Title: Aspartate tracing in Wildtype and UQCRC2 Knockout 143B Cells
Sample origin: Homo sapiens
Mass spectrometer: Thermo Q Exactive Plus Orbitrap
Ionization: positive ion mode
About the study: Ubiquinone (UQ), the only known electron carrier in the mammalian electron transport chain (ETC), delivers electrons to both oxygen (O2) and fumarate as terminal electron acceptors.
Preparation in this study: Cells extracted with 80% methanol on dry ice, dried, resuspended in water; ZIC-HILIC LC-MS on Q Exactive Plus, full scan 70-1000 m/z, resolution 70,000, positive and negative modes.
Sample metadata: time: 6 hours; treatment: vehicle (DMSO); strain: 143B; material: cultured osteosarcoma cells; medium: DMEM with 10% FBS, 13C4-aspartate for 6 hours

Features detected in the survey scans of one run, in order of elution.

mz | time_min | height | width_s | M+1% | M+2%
129.139 | 3.85 | 1.8e5 | 13 | - | -
101.108 | 3.85 | 1.8e5 | 10 | - | -
127.123 | 3.85 | 1.3e5 | 9 | - | -
159.100 | 3.85 | 1.3e5 | 188 | - | -
203.121 | 3.85 | 1.3e5 | 23 | - | -
153.138 | 3.85 | 1.2e5 | 17 | - | -
197.165 | 3.85 | 1.1e5 | 22 | - | -
145.985 | 3.85 | 9.7e4 | 7 | - | -
256.175 | 3.85 | 4.9e4 | 42 | - | -
141.983 | 3.85 | 4.0e4 | 26 | - | -
128.953 | 3.87 | 6.7e4 | 55 | - | -
181.059 | 3.87 | 5.1e4 | 30 | - | -
171.185 | 3.87 | 4.5e4 | 30 | - | -
152.082 | 3.87 | 3.3e4 | 14 | - | -
151.061 | 3.87 | 3.1e4 | 19 | - | -
79.028 | 3.89 | 2.9e5 | 7 | - | -
229.154 | 3.89 | 8.8e4 | 32 | - | -
184.133 | 3.89 | 4.2e4 | 33 | - | -
124.039 | 3.92 | 2.5e5 | 20 | - | -
168.065 | 3.92 | 1.7e5 | 20 | - | -
193.095 | 3.92 | 5.5e4 | 19 | - | -
788.611 | 3.92 | 5.1e4 | 13 | - | -
716.435 | 3.92 | 4.5e4 | 19 | - | -
209.153 | 3.92 | 4.3e4 | 40 | - | -
181.122 | 3.92 | 4.3e4 | 45 | - | -
173.081 | 3.92 | 3.6e4 | 10 | - | -
150.055 | 3.94 | 2.7e5 | 17 | - | -
324.216 | 3.94 | 4.9e4 | 55 | - | -
137.096 | 3.94 | 4.5e4 | 38 | - | -
284.961 | 3.94 | 4.4e4 | 10 | - | -
813.682 | 3.94 | 3.5e4 | 22 | - | -
147.080 | 3.94 | 3.4e4 | 10 | - | -
157.079 | 3.97 | 2.4e5 | 7 | - | -
108.081 | 3.97 | 4.5e4 | 40 | - | -
230.173 | 3.97 | 4.4e4 | 14 | - | -
250.201 | 3.97 | 3.2e4 | 12 | - | -
133.076 | 3.99 | 1.9e5 | 7 | - | -
170.093 | 3.99 | 3.5e4 | 22 | - | -
127.074 | 3.99 | 3.2e4 | 32 | - | -
214.159 | 3.99 | 3.0e4 | 13 | - | -
79.014 | 4.01 | 1.0e5 | 6 | - | -
291.252 | 4.01 | 8.3e4 | 97 | - | -
663.452 | 4.01 | 4.8e4 | 23 | - | -
207.017 | 4.01 | 4.0e4 | 26 | - | -
74.098 | 4.04 | 1.3e5 | 14 | - | -
116.062 | 4.04 | 6.3e4 | 66 | - | -
186.149 | 4.04 | 4.4e4 | 20 | - | -
98.072 | 4.04 | 3.8e4 | 35 | - | -
213.138 | 4.06 | 1.6e5 | 6 | - | -
115.123 | 4.06 | 6.0e4 | 53 | - | -
215.094 | 4.06 | 5.5e4 | 69 | - | -
396.331 | 4.06 | 4.3e4 | 25 | - | -
160.116 | 4.06 | 4.0e4 | 10 | - | -
82.065 | 4.06 | 4.0e4 | 14 | - | -
137.107 | 4.06 | 3.7e4 | 9 | - | -
268.104 | 4.09 | 4.2e5 | 20 | 17 | -
210.112 | 4.09 | 4.2e4 | 19 | - | -
200.237 | 4.09 | 3.7e4 | 12 | - | -
158.081 | 4.11 | 6.3e4 | 77 | - | -
206.139 | 4.11 | 6.2e4 | 45 | - | -
197.128 | 4.11 | 4.8e4 | 13 | - | -
275.091 | 4.11 | 4.1e4 | 17 | - | -
151.086 | 4.11 | 4.0e4 | 14 | - | -
171.142 | 4.14 | 5.4e4 | 25 | - | -
172.042 | 4.14 | 4.4e4 | 13 | - | -
335.105 | 4.16 | 1.3e5 | 20 | - | -
219.185 | 4.16 | 8.7e4 | 105 | - | -
249.184 | 4.16 | 5.1e4 | 20 | - | -
268.139 | 4.16 | 3.9e4 | 14 | - | -
267.195 | 4.16 | 3.5e4 | 25 | - | -
274.139 | 4.16 | 3.2e4 | 10 | - | -
79.034 | 4.18 | 6.2e4 | 19 | - | -
97.040 | 4.18 | 3.7e4 | 10 | - | -
125.038 | 4.18 | 3.6e4 | 7 | - | -
135.117 | 4.18 | 2.8e4 | 9 | - | -
79.015 | 4.21 | 2.3e5 | 13 | - | -
393.297 | 4.21 | 6.3e4 | 51 | - | -
157.988 | 4.21 | 4.9e4 | 52 | - | -
165.091 | 4.21 | 4.4e4 | 14 | - | -
212.164 | 4.21 | 4.2e4 | 16 | - | -
139.112 | 4.23 | 5.2e4 | 85 | - | -
120.089 | 4.23 | 4.8e4 | 49 | - | -
112.051 | 4.23 | 4.6e4 | 14 | - | -
101.017 | 4.23 | 4.5e4 | 7 | - | -
98.060 | 4.23 | 3.2e4 | 10 | - | -
405.199 | 4.23 | 2.8e4 | 17 | - | -
106.086 | 4.26 | 6.7e4 | 27 | - | -
175.096 | 4.26 | 5.8e4 | 81 | - | -
308.279 | 4.26 | 5.5e4 | 62 | - | -
244.097 | 4.26 | 5.0e4 | 17 | - | -
203.102 | 4.26 | 4.5e4 | 25 | - | -
892.538 | 4.26 | 3.0e4 | 12 | - | -
127.015 | 4.28 | 4.3e5 | 142 | - | -
152.100 | 4.28 | 5.7e4 | 39 | - | -
139.086 | 4.28 | 4.9e4 | 22 | - | -
208.133 | 4.28 | 4.9e4 | 55 | - | -
185.082 | 4.28 | 4.7e4 | 29 | - | -
286.958 | 4.28 | 4.4e4 | 35 | - | -
239.981 | 4.30 | 2.4e5 | 22 | - | -
212.105 | 4.30 | 9.7e4 | 38 | - | -
